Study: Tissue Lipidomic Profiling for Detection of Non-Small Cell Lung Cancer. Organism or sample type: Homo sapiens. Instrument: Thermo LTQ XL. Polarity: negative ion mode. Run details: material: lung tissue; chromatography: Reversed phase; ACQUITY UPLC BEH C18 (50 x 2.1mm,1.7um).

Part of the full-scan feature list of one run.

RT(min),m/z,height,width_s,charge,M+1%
4.10,903.462,2.1e5,11,2,113
4.10,735.528,1.1e5,9,-,-
4.10,163.060,3.1e4,11,-,-
4.10,311.201,2.7e4,34,-,-
4.12,866.443,4.7e4,9,-,-
4.12,887.449,4.4e4,12,1,49
4.12,691.454,3.0e4,9,-,-
4.12,104.034,2.7e4,21,-,-
4.14,838.492,3.9e4,19,-,-
4.14,902.547,3.3e4,9,-,-
4.16,869.532,3.6e5,19,1,61
4.16,831.501,3.0e5,25,-,-
4.16,618.476,1.5e5,13,1,36
4.16,575.451,5.6e4,15,-,-
4.16,1137.689,5.0e4,9,-,-
4.16,193.086,3.8e4,79,-,-
4.18,557.456,2.7e5,38,1,47
4.18,784.490,3.2e4,11,-,-
4.20,734.475,3.9e4,8,-,-
4.20,125.899,3.1e4,16,-,-
4.20,135.893,3.1e4,8,-,-
4.22,812.518,9.7e4,9,1,42
4.22,666.449,3.8e4,7,-,-
4.23,121.003,3.3e5,18,-,-
4.23,761.544,2.5e5,14,1,55
4.23,136.998,2.2e5,35,-,-
4.23,717.470,7.3e4,21,1,66
4.23,739.510,7.0e4,48,-,-
4.23,564.402,6.9e4,13,-,-
4.23,370.340,3.4e4,8,-,-
4.23,180.854,3.3e4,61,-,-
4.23,170.035,3.0e4,15,-,-
4.25,1040.636,3.8e4,12,-,-
4.25,136.039,3.3e4,80,-,-
4.25,531.440,2.7e4,14,-,-
4.27,887.504,7.1e4,15,1,56
4.27,575.468,3.5e4,11,-,-
4.27,120.055,3.4e4,22,-,-
4.27,700.907,2.7e4,19,-,-
4.27,917.490,2.6e4,5,-,-
4.29,369.337,1.2e5,12,-,-
4.29,784.546,4.3e4,35,-,-
4.29,109.998,3.1e4,54,-,-
4.29,919.441,2.8e4,8,-,-
4.29,802.522,2.7e4,16,-,-
4.31,728.893,1.1e5,7,2,79
4.31,765.526,7.0e4,37,-,-
4.31,171.030,3.5e4,54,-,-
4.31,153.018,3.3e4,30,-,-
4.31,184.025,3.1e4,83,-,-
4.31,163.907,2.9e4,37,-,-
4.31,135.044,2.6e4,12,-,-
4.33,898.559,4.2e5,11,1,49
4.33,914.590,2.0e5,13,1,61
4.33,757.501,9.7e4,26,1,49
4.33,780.481,6.3e4,12,-,-
4.33,213.988,4.0e4,92,-,-
4.33,819.436,3.8e4,9,-,-
4.33,173.103,3.2e4,14,-,-
4.35,908.579,9.9e4,9,1,53
4.35,870.566,5.2e4,6,-,-
4.35,143.070,4.0e4,40,-,-
4.37,516.418,4.7e4,9,-,-
4.37,196.043,3.0e4,33,-,-
4.39,659.510,2.5e5,12,1,49
4.39,594.434,1.3e5,8,1,48
4.39,144.990,4.9e4,23,-,-
4.39,218.010,3.8e4,97,-,-
4.39,111.007,3.7e4,34,-,-
4.39,205.024,2.9e4,8,-,-
4.41,787.521,2.5e5,9,1,56
4.41,526.446,1.2e5,11,1,42
4.41,709.505,1.1e5,11,-,-
4.41,711.503,3.9e4,8,-,-
4.41,125.898,3.9e4,22,-,-
4.41,162.029,3.2e4,30,-,-
4.41,157.086,3.0e4,66,-,-
4.41,179.885,2.9e4,9,-,-
4.41,162.048,2.6e4,8,-,-
4.43,148.050,4.4e4,76,-,-
4.45,859.524,1.2e5,20,-,-
4.45,1066.654,4.6e4,14,1,96
4.45,754.502,4.4e4,11,-,-
4.45,807.502,3.8e4,12,-,-
4.45,136.050,3.6e4,54,-,-
4.45,197.009,3.2e4,67,-,-
4.45,138.054,2.9e4,18,-,-
4.47,845.532,4.7e5,20,1,66
4.47,1058.164,1.4e5,9,2,114
4.47,878.583,1.0e5,12,1,51
4.47,573.319,5.0e4,21,-,-
4.47,756.482,3.3e4,12,-,-
4.47,145.014,3.3e4,38,-,-
4.47,172.014,2.7e4,12,-,-
4.49,1167.699,2.4e5,13,1,66
4.49,768.490,9.1e4,12,-,-
4.49,196.983,7.2e4,104,-,-
4.49,890.591,5.6e4,13,-,-
4.49,144.055,4.5e4,101,-,-
4.49,604.461,4.5e4,14,-,-
4.49,104.034,3.4e4,19,-,-
4.49,145.060,3.4e4,25,-,-
4.49,170.009,3.4e4,66,-,-
4.51,719.487,4.5e5,17,1,43
4.51,685.526,3.8e5,14,1,54
4.51,1189.754,3.1e5,9,1,79
4.51,1071.171,1.9e5,11,2,120
4.51,542.433,1.3e5,11,1,45
4.51,901.542,6.1e4,12,1,46
4.51,734.475,5.3e4,9,-,-
4.51,320.062,5.0e4,18,-,-
4.51,171.019,5.0e4,55,-,-
4.51,532.924,4.8e4,22,-,-
4.51,194.009,3.8e4,54,-,-
4.51,481.331,3.5e4,25,-,-
4.51,147.018,2.8e4,9,-,-
4.53,813.536,2.6e5,13,1,61
4.53,735.521,1.1e5,13,1,56
4.53,789.575,9.1e4,11,1,30
4.53,792.540,6.6e4,11,-,-
4.53,840.562,5.6e4,5,-,-
4.53,746.622,4.5e4,9,-,-
4.53,288.934,3.6e4,59,-,-
4.53,441.282,3.5e4,38,-,-
4.53,186.389,3.3e4,14,-,-
4.53,249.149,3.3e4,5,-,-
4.53,193.034,2.7e4,18,-,-
4.55,741.901,6.7e4,13,2,88
4.55,807.515,4.3e4,8,-,-
4.55,283.191,3.7e4,18,-,-
4.55,313.238,3.3e4,22,-,-
4.55,502.392,3.2e4,8,-,-
4.55,145.085,3.2e4,43,-,-
4.57,148.998,3.7e5,23,-,-
4.57,810.505,2.1e5,9,1,47
4.57,783.538,6.4e4,14,-,-
4.57,740.521,5.6e4,12,-,-
4.57,737.492,5.1e4,9,-,-
4.57,154.049,2.7e4,13,-,-
4.59,915.597,4.1e5,11,1,56
4.59,1191.768,2.9e5,14,1,58
4.59,638.476,2.6e5,13,-,-
4.59,969.608,2.2e5,8,1,57
4.59,961.603,2.2e5,9,1,55
4.59,155.035,3.8e4,41,-,-
4.59,1073.175,3.6e4,7,-,-
4.59,866.513,3.5e4,8,-,-
4.59,611.144,2.7e4,11,-,-
4.61,760.489,2.5e5,12,1,48
4.61,904.599,9.9e4,9,1,62
4.61,338.197,4.6e4,32,-,-
4.61,745.606,3.9e4,7,-,-
4.61,173.117,3.8e4,12,-,-
4.61,136.033,2.8e4,27,-,-
4.63,215.993,4.1e4,35,-,-
4.63,127.075,3.0e4,15,-,-
4.63,763.509,2.9e4,9,-,-
4.63,381.279,2.9e4,28,-,-
4.65,639.479,8.9e4,13,-,-
4.65,238.891,6.9e4,73,-,-
4.65,834.564,6.5e4,15,-,-
4.65,870.582,4.5e4,13,-,-
4.65,147.028,3.1e4,14,-,-
4.65,243.015,2.7e4,18,-,-
4.67,900.574,1.8e5,12,1,43
4.67,892.532,5.3e4,12,-,-
4.67,749.545,4.7e4,11,1,67
4.67,808.549,4.6e4,19,-,-
4.67,250.144,3.9e4,11,-,-
4.67,239.016,3.5e4,29,-,-
4.67,127.038,3.2e4,82,-,-
4.67,560.475,3.2e4,14,-,-
4.67,152.034,3.1e4,12,-,-
4.67,109.998,3.1e4,8,-,-
4.68,884.580,2.0e5,12,1,62
4.68,548.407,5.4e4,12,-,-
4.68,135.044,3.1e4,11,-,-
4.68,934.550,3.1e4,5,-,-
4.68,777.505,2.7e4,8,-,-
4.70,714.507,5.7e4,9,-,-
4.70,756.481,4.9e4,13,-,-
4.70,127.967,2.9e4,7,-,-
4.72,781.570,8.5e4,8,1,60
4.72,127.971,4.0e4,21,-,-
4.72,128.078,3.2e4,6,-,-
4.72,128.081,2.8e4,6,-,-
4.74,818.554,1.6e5,7,1,39
4.74,163.002,5.0e4,95,-,-
4.74,191.106,4.9e4,99,-,-
4.74,368.267,4.5e4,7,-,-
4.74,159.001,4.3e4,81,-,-
4.74,122.031,3.5e4,9,-,-
4.76,842.516,7.6e4,9,-,-
4.76,209.009,5.3e4,33,-,-
4.76,600.498,4.8e4,6,-,-
4.76,179.070,2.8e4,12,-,-
4.78,777.537,1.0e5,7,-,-
4.82,164.993,2.2e5,6,-,-
4.82,134.893,1.8e5,6,-,-
4.82,179.008,1.5e5,22,-,-
